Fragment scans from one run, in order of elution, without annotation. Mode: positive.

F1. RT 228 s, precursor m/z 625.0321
m/e;Height [%]
331.953;2
393.971;2
415.972;2
455.986;2
475.992;3
477.990;5
540.006;12
558.017;4
622.029;100
623.032;18

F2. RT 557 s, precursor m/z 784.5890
m/e;Height [%]
124.999;5
146.980;16
184.072;100
599.495;7
724.506;6
782.575;18
784.578;6

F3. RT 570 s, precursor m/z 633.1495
m/e;Height [%]
633.150;100
633.454;3

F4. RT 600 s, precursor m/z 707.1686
m/e;Height [%]
317.874;3
707.169;100

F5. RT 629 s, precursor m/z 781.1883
m/e;Height [%]
146.986;5
184.075;11
781.188;100

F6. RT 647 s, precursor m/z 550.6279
m/e;Height [%]
173.987;6
550.626;100

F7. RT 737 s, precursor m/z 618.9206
m/e;Height [%]
349.969;19
368.950;28
415.968;22
455.990;23
475.992;24
477.998;21
540.004;100
558.015;25
615.582;50
616.581;42

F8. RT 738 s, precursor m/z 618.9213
m/e;Height [%]
195.971;22
263.957;19
368.953;36
455.985;22
475.993;24
477.994;26
540.008;100
558.019;43
615.580;42
616.592;42

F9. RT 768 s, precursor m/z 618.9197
m/e;Height [%]
475.994;26
477.987;29
540.005;100
558.027;43
615.579;81
616.585;63

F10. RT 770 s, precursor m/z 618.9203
m/e;Height [%]
158.966;33
195.969;42
331.948;27
368.949;44
436.935;25
477.986;25
540.003;100
558.018;42
615.575;59
616.577;25

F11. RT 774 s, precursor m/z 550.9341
m/e;Height [%]
550.629;100

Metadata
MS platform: maXis
Method: C18 RP-UHPLC, maXis Impact HD, ESI positive
Run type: blank
Data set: Sytem wide MS class 2018 Food group 5 tea
MassIVE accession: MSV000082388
